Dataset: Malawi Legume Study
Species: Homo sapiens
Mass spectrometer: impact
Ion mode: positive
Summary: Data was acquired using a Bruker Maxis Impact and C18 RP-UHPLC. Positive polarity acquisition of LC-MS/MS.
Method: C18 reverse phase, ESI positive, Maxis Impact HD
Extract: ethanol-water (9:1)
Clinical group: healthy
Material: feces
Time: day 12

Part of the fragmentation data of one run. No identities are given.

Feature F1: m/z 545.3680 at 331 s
top, above 50% of base peak: 545.369 | mid, 4-15%: 391.035 428.077 375.284 104.108 509.215 198.017 407.375 461.254 230.054 184.073 415.105 483.221 475.218 146.967 416.972 399.066 487.262

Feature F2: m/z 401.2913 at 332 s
top, above 50% of base peak: 401.288 | high, 15-50%: 377.005 133.059 | mid, 4-15%: 272.978 115.961 277.007 392.742 399.304 132.963 378.010 245.938 264.266 358.995 151.976 229.053 116.000 322.076 382.016

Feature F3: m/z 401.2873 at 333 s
top, above 50% of base peak: 401.291 | mid, 4-15%: 399.314 133.101 381.734 95.084 358.055 151.069 369.020 378.017 307.155 356.971 377.012 173.053 366.996 133.964 203.013 355.998 184.009

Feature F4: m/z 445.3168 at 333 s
top, above 50% of base peak: 445.315 | mid, 4-15%: 257.082 193.130 391.177 167.959 401.174 279.060 226.064 104.043 276.990 295.107 355.197 133.022 304.913 329.837 387.119 272.986 97.102

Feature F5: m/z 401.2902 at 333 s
top, above 50% of base peak: 401.289 | mid, 4-15%: 368.994 399.312 377.005 215.025 359.177 367.000 197.136 377.185 393.829 280.066 | low, below 4%: 399.241 120.077 133.972 333.929 370.012 382.008 220.028

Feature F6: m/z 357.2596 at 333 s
top, above 50% of base peak: 357.259 | mid, 4-15%: 355.280 257.144 163.088 275.161 195.088 184.084 240.985 298.913 243.055 265.141 195.971 163.049 241.947 99.046 313.153 144.099 251.241

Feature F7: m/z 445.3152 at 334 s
top, above 50% of base peak: 445.312 | high, 15-50%: 424.055 | mid, 4-15%: 177.011 442.206 366.725 149.002 312.189 414.333 332.773 139.035 417.856 308.949 300.061 369.326 275.151 289.055 399.214 295.930

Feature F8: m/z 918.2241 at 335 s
top, above 50% of base peak: 644.004 | high, 15-50%: 297.202 | mid, 4-15%: 250.922 644.104 645.010 579.533 581.433 789.986 263.028 756.970 484.402 507.912 170.007 245.937 646.283 790.955 850.900 606.264

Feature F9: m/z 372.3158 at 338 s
top, above 50% of base peak: 372.314 | high, 15-50%: 370.294 247.932 348.999 | mid, 4-15%: 85.029 358.012 229.918 297.985 369.019 140.128 279.923 243.939 246.919 327.958 330.125 360.222 362.048 329.407

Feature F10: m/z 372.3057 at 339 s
top, above 50% of base peak: 372.309 | high, 15-50%: 370.295 85.024 331.041 346.745 227.923 247.932 285.953 351.068 | mid, 4-15%: 248.915 285.993 278.997 149.010 290.014 339.733 330.000 370.246 339.940

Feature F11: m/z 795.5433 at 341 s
top, above 50% of base peak: 795.545 | mid, 4-15%: 538.512 | low, below 4%: 129.100 642.230 791.592 117.093 643.115 232.995 746.695 779.493 665.013 104.110 493.202 754.032 791.967 705.828 645.295 651.035

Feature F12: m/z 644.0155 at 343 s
top, above 50% of base peak: 644.015 | mid, 4-15%: 640.285 133.074 602.033 504.844 99.075 605.083 182.959 294.156 321.025 641.003 286.987 394.893 428.925 468.988 603.083 128.953 396.032

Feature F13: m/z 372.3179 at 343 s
top, above 50% of base peak: 349.004 85.026 | high, 15-50%: 282.284 351.007 283.281 338.732 370.303 84.999 247.933 235.162 149.137 298.683 358.006 336.675 348.001 348.706 351.997 329.699

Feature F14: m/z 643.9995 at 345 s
top, above 50% of base peak: 129.054 641.006 175.085 380.915 576.881 538.275 602.033 597.103 567.254 209.946 332.853 133.093 197.954 564.203 414.852 420.312 579.994 | high, 15-50%: 268.881

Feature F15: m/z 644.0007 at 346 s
top, above 50% of base peak: 640.999 318.068 319.962 278.168 467.238 359.762 136.928 626.979 641.294 228.029 | high, 15-50%: 147.114 363.044 222.854 283.029 354.899 622.023 499.552 87.044

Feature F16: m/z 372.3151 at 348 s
top, above 50% of base peak: 85.027 | high, 15-50%: 247.937 282.279 370.295 167.030 330.003 358.001 367.004 338.978 95.090 338.013 329.015 348.722 360.243 232.056 251.957 148.033 351.954

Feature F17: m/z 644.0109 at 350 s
top, above 50% of base peak: 644.005 | mid, 4-15%: 617.343 188.086 439.976 341.315 614.485 541.019 555.283 384.264 453.259 89.053 416.097 578.848 590.492 438.086 237.044 501.973 505.386

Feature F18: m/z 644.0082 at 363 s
top, above 50% of base peak: 644.009 | mid, 4-15%: 317.070 521.964 89.061 166.041 413.011 485.200 103.043 127.036 635.385 281.045 207.010 437.206 508.984 173.023 641.498 139.078 313.287

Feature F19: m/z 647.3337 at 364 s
top, above 50% of base peak: 644.015 317.063 | high, 15-50%: 207.007 318.065 286.987 173.019 337.101 319.072 | mid, 4-15%: 645.009 281.039 645.828 465.233 645.329 365.416 144.077 88.057 98.985 127.037

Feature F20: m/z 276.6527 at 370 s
top, above 50% of base peak: 252.959 158.046 261.227 254.961 149.020 195.000 211.969 | high, 15-50%: 252.888 269.969 131.006 191.183 136.072 109.098 221.068 258.049 141.992 204.101 105.114

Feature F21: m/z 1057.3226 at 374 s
top, above 50% of base peak: 530.159 528.165 | high, 15-50%: 512.150 529.167 510.150 532.162 531.160 104.106 511.158 513.149 | mid, 4-15%: 454.087 346.033 533.153 514.134 383.024 348.023 516.154 348.056

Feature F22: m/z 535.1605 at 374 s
top, above 50% of base peak: 514.147 532.158 533.159 | high, 15-50%: 515.149 348.029 350.028 458.085 516.145 | mid, 4-15%: 387.012 349.035 352.039 535.157 276.094 314.066 329.077 327.084 351.036 388.014

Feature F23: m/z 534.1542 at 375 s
top, above 50% of base peak: 532.158 514.148 | high, 15-50%: 531.163 513.152 348.029 515.149 | mid, 4-15%: 349.033 534.158 458.084 350.033 516.147 387.011 457.089 347.036 277.098 329.079 386.016 276.094

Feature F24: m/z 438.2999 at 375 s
top, above 50% of base peak: 438.302 | high, 15-50%: 266.285 284.298 267.288 | mid, 4-15%: 318.173 278.821 358.191 422.972 299.228 226.949 303.186 420.284 82.046 403.163 155.012 139.148 269.036 286.165

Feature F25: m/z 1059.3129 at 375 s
top, above 50% of base peak: 530.160 528.162 | high, 15-50%: 512.150 510.150 531.163 529.168 532.158 514.150 | mid, 4-15%: 511.151 513.157 346.032 454.093 533.167 348.023 528.073 468.110 515.142 456.080

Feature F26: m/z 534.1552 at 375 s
top, above 50% of base peak: 532.158 514.147 | high, 15-50%: 531.162 513.153 515.149 348.028 349.032 | mid, 4-15%: 458.083 534.156 350.034 516.146 387.010 457.090 329.079 351.039 276.094 347.033 327.080

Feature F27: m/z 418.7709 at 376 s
top, above 50% of base peak: 418.773 | high, 15-50%: 303.186 184.073 | mid, 4-15%: 104.108 359.211 395.185 296.063 255.146 167.044 267.153 117.088 181.094 285.162 381.211 240.029 275.167 286.164 240.101

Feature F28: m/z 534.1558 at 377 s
top, above 50% of base peak: 532.158 514.147 | high, 15-50%: 531.163 513.153 348.029 515.150 | mid, 4-15%: 349.033 350.033 534.156 458.083 516.147 387.011 457.089 329.076 276.092 386.015 351.040 | low, below 4%: 347.033

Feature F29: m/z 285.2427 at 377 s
top, above 50% of base peak: 285.242 | mid, 4-15%: 161.018 214.099 191.174 95.089 247.222 178.169 213.186 283.266 229.211 228.988 265.265 126.106 276.195 199.172 227.059 244.181 180.116

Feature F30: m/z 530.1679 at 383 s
top, above 50% of base peak: 528.162 530.160 510.152 | high, 15-50%: 512.149 346.032 513.153 511.156 348.032 514.149 | mid, 4-15%: 327.081 454.090 456.087 276.094 347.035 383.017 350.041 385.013 349.037

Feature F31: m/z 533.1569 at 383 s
top, above 50% of base peak: 530.161 512.149 531.163 | high, 15-50%: 514.147 513.153 348.028 533.161 | mid, 4-15%: 456.087 350.036 515.151 385.013 346.032 349.032 276.093 327.081 458.084 329.079 457.091

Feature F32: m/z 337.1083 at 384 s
top, above 50% of base peak: 337.107 | mid, 4-15%: 201.910 161.129 151.099 95.084 281.247 | low, below 4%: 162.124 170.885 327.122 254.093 184.091 205.123 220.961

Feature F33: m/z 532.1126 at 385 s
top, above 50% of base peak: 530.160 512.150 | high, 15-50%: 514.147 348.029 513.153 529.165 511.155 | mid, 4-15%: 456.086 346.031 515.150 347.034 385.013 350.039 349.034 327.081 276.093 | low, below 4%: 457.091 278.107

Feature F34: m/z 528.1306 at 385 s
top, above 50% of base peak: 510.152 512.150 | high, 15-50%: 346.031 511.155 348.032 513.152 514.146 454.089 327.081 | mid, 4-15%: 456.088 276.093 347.037 383.016 385.014 349.035 350.043 340.089 312.069

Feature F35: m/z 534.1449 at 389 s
top, above 50% of base peak: 532.157 514.148 513.153 531.164 | high, 15-50%: 515.151 348.030 349.032 350.029 | mid, 4-15%: 458.084 387.010 516.147 457.086 351.041 347.032 276.092 329.080 386.017 330.079

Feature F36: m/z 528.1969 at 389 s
top, above 50% of base peak: 510.151 512.149 | high, 15-50%: 346.031 511.156 348.032 513.152 454.089 327.082 514.148 | mid, 4-15%: 347.034 276.094 456.086 385.013 383.016 350.042 349.037 312.070 278.108

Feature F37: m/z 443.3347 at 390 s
top, above 50% of base peak: 443.332 | mid, 4-15%: 182.082 184.070 228.888 189.156 331.274 165.089 206.938 265.196 355.222 316.143 266.956 273.133 411.095 | low, below 4%: 179.010 183.074 204.978 244.053

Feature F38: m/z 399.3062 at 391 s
top, above 50% of base peak: 399.311 | mid, 4-15%: 133.971 343.272 285.073 212.942 288.821 297.207 228.920 382.210 241.185 85.023 385.162 160.990 199.982 243.933 332.963 343.225 246.129

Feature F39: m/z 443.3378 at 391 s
top, above 50% of base peak: 443.332 | mid, 4-15%: 285.174 153.091 440.857 322.135 355.969 439.040 425.334 381.168 438.881 142.947 190.003 211.076 206.079 292.095 356.222 401.804 427.297

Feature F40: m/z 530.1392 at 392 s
top, above 50% of base peak: 528.162 510.152 512.150 | high, 15-50%: 346.031 511.155 348.032 514.148 513.153 | mid, 4-15%: 456.086 454.088 276.094 327.081 347.035 383.016 385.011 350.041 349.036 312.070

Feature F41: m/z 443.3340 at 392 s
top, above 50% of base peak: 443.334 | mid, 4-15%: 440.305 202.032 333.152 109.089 182.076 387.212 245.116 254.116 107.969 403.746 311.252 189.044 427.233 217.003 342.887 425.148 366.129

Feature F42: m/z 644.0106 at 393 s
top, above 50% of base peak: 644.018 | high, 15-50%: 317.071 | mid, 4-15%: 118.085 89.061 352.958 265.152 596.526 283.180 356.987 641.474 486.234 458.859 541.293 605.169 113.130 459.274 465.242 501.250

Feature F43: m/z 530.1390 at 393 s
top, above 50% of base peak: 528.163 510.152 512.150 | high, 15-50%: 346.031 511.155 348.032 513.152 514.147 | mid, 4-15%: 454.090 327.080 347.035 276.093 456.085 385.013 383.015 349.036 350.039 278.109

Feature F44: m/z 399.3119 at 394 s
top, above 50% of base peak: 399.307 | mid, 4-15%: 133.970 264.266 378.000 310.308 348.002 85.025 152.128 372.008 221.212 290.792 314.995 | low, below 4%: 115.967 191.018 219.202 316.803 171.110 144.960

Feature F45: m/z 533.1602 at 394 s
top, above 50% of base peak: 530.159 512.151 531.163 514.147 513.152 | high, 15-50%: 348.029 533.161 456.085 515.150 | mid, 4-15%: 350.036 349.032 346.031 385.012 276.094 327.080 458.083 387.009 457.088

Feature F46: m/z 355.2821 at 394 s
top, above 50% of base peak: 355.280 | mid, 4-15%: 332.300 175.108 107.089 253.271 181.112 207.109 170.078 335.012 348.023 135.079 103.075 185.053 205.010 230.148 268.171 288.925 313.290

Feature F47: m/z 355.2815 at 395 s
top, above 50% of base peak: 355.281 | mid, 4-15%: 313.291 331.292 170.070 124.042 288.928 | low, below 4%: 334.137 170.049 275.130 90.975 236.238 353.193 298.166 287.084 341.365 296.148 140.987 309.903

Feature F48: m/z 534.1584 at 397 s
top, above 50% of base peak: 532.158 514.147 531.164 | high, 15-50%: 513.153 515.149 348.029 349.032 | mid, 4-15%: 350.032 458.086 534.156 516.147 457.086 387.013 347.034 276.094 329.078 277.097 351.042

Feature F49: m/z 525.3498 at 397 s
top, above 50% of base peak: 510.152 | high, 15-50%: 346.031 512.150 511.156 | mid, 4-15%: 454.089 348.038 327.080 383.015 276.093 347.036 312.069 468.105 456.087 313.076 340.088 | low, below 4%: 278.108 385.013 383.143

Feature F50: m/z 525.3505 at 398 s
top, above 50% of base peak: 510.152 | high, 15-50%: 346.031 512.150 511.154 454.090 | mid, 4-15%: 348.039 383.015 327.080 276.093 347.036 312.069 468.104 | low, below 4%: 313.077 310.053 456.085 340.090 385.011 376.066

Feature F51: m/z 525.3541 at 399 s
top, above 50% of base peak: 510.152 | high, 15-50%: 346.031 512.150 511.156 454.089 348.041 | mid, 4-15%: 383.016 327.080 276.092 347.037 468.106 456.087 312.070 277.097 340.091 525.350 | low, below 4%: 313.075 278.108

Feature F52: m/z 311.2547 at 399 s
top, above 50% of base peak: 311.255 | mid, 4-15%: 251.164 121.063 251.232 227.180 300.727 117.090 283.156 309.171 154.998

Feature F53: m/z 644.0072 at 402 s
top, above 50% of base peak: 644.011 | high, 15-50%: 465.233 | mid, 4-15%: 641.016 419.292 173.017 430.463 505.189 141.070 401.311 174.957 184.060 578.138 584.286 349.176 462.224 487.287 520.011 629.330

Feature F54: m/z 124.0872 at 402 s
top, above 50% of base peak: 124.086 | mid, 4-15%: 79.053

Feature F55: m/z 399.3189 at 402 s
top, above 50% of base peak: 133.971 85.028 355.234 368.001 388.466 212.937 376.948 356.989 387.340 | high, 15-50%: 184.067 317.717 195.028 343.183 387.019 371.233 376.245 257.254 265.946

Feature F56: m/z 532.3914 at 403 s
top, above 50% of base peak: 530.161 512.148 | high, 15-50%: 348.027 513.149 514.149 | mid, 4-15%: 532.390 456.087 511.153 529.163 349.035 276.095 515.149 385.011 347.031 458.084 327.081 350.036 346.029

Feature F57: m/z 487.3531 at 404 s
top, above 50% of base peak: 487.359 | mid, 4-15%: 313.266 419.481 485.427 375.110 337.209 | low, below 4%: 215.009 335.211 83.083 389.167 216.916 473.227 443.256 405.229 438.291 274.993 468.484 199.045

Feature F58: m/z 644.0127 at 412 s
top, above 50% of base peak: 644.007 | mid, 4-15%: 307.169 341.274 394.342 182.922 85.030 552.960 589.054 276.188 490.969 238.111 286.993 318.030 166.110 529.245 579.284 607.421 636.188

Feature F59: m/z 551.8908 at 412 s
top, above 50% of base peak: 184.073 544.398 184.138 186.122 247.104 375.127 244.164 273.174 326.206 249.259 | high, 15-50%: 137.064 448.010 225.221 231.104 468.966 271.116 198.983 510.266

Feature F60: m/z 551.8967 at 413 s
top, above 50% of base peak: 186.124 104.109 239.252 184.076 | high, 15-50%: 309.240 484.963 153.053 261.050 251.972 282.084 144.135 198.975 273.163 536.154 259.007 175.128 443.877 219.041

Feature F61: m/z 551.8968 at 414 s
top, above 50% of base peak: 543.388 186.121 117.088 104.109 449.039 540.837 414.303 209.082 | high, 15-50%: 473.320 530.041 125.005 175.130 185.977 406.069 464.273 244.177 452.218 275.163

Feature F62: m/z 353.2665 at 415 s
top, above 50% of base peak: 353.263 | high, 15-50%: 332.303 | mid, 4-15%: 331.217 180.902 313.295 90.979 335.689 342.812 190.171 196.134 111.114 230.137 266.911 287.198 76.025 145.015 325.028 325.683

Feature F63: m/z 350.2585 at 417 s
top, above 50% of base peak: 350.258 | high, 15-50%: 231.145 112.030 331.216 | mid, 4-15%: 223.047 121.033 313.205 239.232 109.103 149.011 314.276 313.272 95.085 | low, below 4%: 131.007 240.246 332.222 99.023 167.024

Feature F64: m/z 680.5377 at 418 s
top, above 50% of base peak: 353.266 | mid, 4-15%: 354.269 350.259 515.400 515.898 | low, below 4%: 231.144 350.760 112.029 351.259 223.049 516.399 331.216

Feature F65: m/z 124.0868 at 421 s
top, above 50% of base peak: 124.086 | mid, 4-15%: 83.059 | low, below 4%: 107.062

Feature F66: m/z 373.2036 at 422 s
top, above 50% of base peak: 350.754 208.152 313.208 193.127 85.030 175.064 339.720 | high, 15-50%: 312.133 134.092 333.252 266.113 328.997 371.160 326.285 333.190 224.055 251.933 320.227

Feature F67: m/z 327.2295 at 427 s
top, above 50% of base peak: 327.233 | mid, 4-15%: 263.242 165.165 137.005 287.131 264.240 155.087 266.151 81.069 163.150 | low, below 4%: 82.064 325.086 309.273 123.116 325.164

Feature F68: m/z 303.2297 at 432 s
top, above 50% of base peak: 303.228 | mid, 4-15%: 81.069 209.118 171.116 216.116 97.098 126.096 184.049 284.197 118.917 228.980 276.056

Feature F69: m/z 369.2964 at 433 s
top, above 50% of base peak: 369.299 | mid, 4-15%: 367.314 339.235 306.911 311.128 297.131 310.310 367.374 367.171 | low, below 4%: 86.056 264.276 325.203 367.205

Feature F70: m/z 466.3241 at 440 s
top, above 50% of base peak: 466.328 294.318 | high, 15-50%: 312.327 188.070 | mid, 4-15%: 205.097 295.319 464.301 98.982 327.304 311.734 464.480 464.360 285.239 409.293 421.174 185.080 90.944 195.123

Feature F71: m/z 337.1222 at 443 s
top, above 50% of base peak: 335.168 170.039 123.112 296.832 306.381 153.096 300.145 115.071 190.981 132.062 213.006 280.295 214.897 171.830 217.034 335.266 | high, 15-50%: 184.893 168.033

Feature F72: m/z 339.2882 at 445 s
top, above 50% of base peak: 337.105 339.284 | mid, 4-15%: 337.267 337.039 | low, below 4%: 298.262 331.223 185.976 303.305 298.078 335.702

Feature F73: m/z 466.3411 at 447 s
top, above 50% of base peak: 294.314 | high, 15-50%: 295.320 392.288 149.131 463.314 448.300 329.164 464.291 | mid, 4-15%: 112.112 147.078 387.001 280.095 162.031 427.329 98.980 464.243 183.210 142.031

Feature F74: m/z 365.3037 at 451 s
top, above 50% of base peak: 365.299 | mid, 4-15%: 185.135 184.117 169.030 363.277 226.955 178.049 181.082 158.966 184.060 209.120 347.160 151.096 280.082 161.132
